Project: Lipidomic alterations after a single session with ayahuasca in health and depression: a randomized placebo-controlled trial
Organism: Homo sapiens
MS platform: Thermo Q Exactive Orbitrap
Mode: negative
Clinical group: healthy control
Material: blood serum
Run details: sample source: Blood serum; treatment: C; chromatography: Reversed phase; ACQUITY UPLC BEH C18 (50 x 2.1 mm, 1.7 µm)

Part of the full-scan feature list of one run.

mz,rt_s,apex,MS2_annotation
636.3495,421,1.3e6,
554.3463,421,1.9e7,
540.3316,424,8.0e5,LPC 16:0; C24H50NO7P [M+HCOO]-
286.9121,425,1.5e6,
393.2779,425,1.0e6,
417.3222,426,8.8e6,C23H45O6-
143.1077,426,1.4e6,C8H15O2-
580.3620,436,2.5e6,
441.2630,447,1.2e7,
353.0138,447,8.5e5,
417.3223,448,2.1e8,
393.2780,448,2.7e7,
403.3066,448,6.5e6,
317.0370,448,8.9e5,
420.2970,449,9.8e5,
618.2987,449,5.5e5,
380.0326,449,6.1e5,
417.2993,450,6.7e5,
112.9856,452,1.2e6,
519.2791,452,9.0e5,
540.3211,452,6.9e5,C25H50NO9S-
146.9659,457,1.5e7,
169.9288,459,7.5e5,
167.9317,461,2.3e6,
844.6068,484,5.4e5,
761.5817,487,9.8e5,
311.2956,487,1.3e6,
816.5766,487,5.8e5,
468.2818,488,3.9e7,
470.2796,488,2.4e6,
546.2591,488,2.1e6,
112.9857,488,1.7e6,
683.5943,488,9.5e5,
842.5922,489,1.2e6,
471.2815,492,5.9e5,
857.5191,493,1.3e6,
469.2840,494,1.1e7,
833.5194,496,8.4e5,PI 34:2; C43H79O13P [M-H]-
519.2401,501,1.5e6,
112.9857,501,2.1e6,
521.2373,502,5.5e5,
443.2477,507,1.1e7,
479.2242,507,2.4e6,
503.2140,507,1.4e6,
506.2431,508,1.3e6,
547.3132,511,7.2e5,
389.3094,518,9.2e6,
543.2849,519,2.4e6,
445.3537,519,7.1e6,
421.3094,519,6.3e5,
835.5353,520,8.7e5,PI 34:1; C43H81O13P [M-H]-
909.5516,520,7.1e5,
519.2791,522,4.0e6,
661.5260,522,8.9e5,
442.2656,523,7.3e6,
479.3225,523,1.1e6,
496.3129,523,8.3e5,
618.2989,524,6.2e6,
591.2799,524,5.7e6,
396.3481,524,2.6e6,
489.2474,524,2.1e6,
372.3040,524,1.2e6,
594.2787,524,1.2e6,
639.2643,524,1.1e6,
531.2851,525,5.8e5,
451.2921,527,1.6e7,
615.3242,527,1.1e7,
593.2771,527,2.8e6,
465.2730,527,1.5e6,
601.3089,527,9.0e5,
539.3253,527,9.0e5,
491.2438,527,8.5e5,
441.2632,527,2.7e7,
443.2599,527,1.0e7,
885.5505,527,7.7e6,
112.9857,527,2.2e6,
453.2887,527,1.2e6,
405.2862,528,7.0e6,
689.5580,528,1.3e6,
580.3391,528,9.0e5,
816.5761,528,7.1e5,
603.2512,528,6.3e5,
543.2295,528,6.1e5,
466.3096,529,9.1e7,
493.3387,529,4.7e6,
517.2659,529,2.2e6,
452.2950,530,4.2e6,
861.5504,530,3.1e6,PI 36:2; C45H83O13P [M-H]-
365.2663,530,5.8e5,
465.2801,532,1.3e6,
690.5606,532,7.1e5,
826.5978,532,5.5e5,
544.2866,533,9.7e5,
483.2638,533,7.9e5,
221.0665,535,9.7e5,
406.2892,536,1.9e6,
469.3114,536,6.6e5,
221.0668,539,1.9e6,
887.5659,540,9.8e5,PI 38:3; C47H85O13P [M-H]-
465.3353,540,7.9e5,
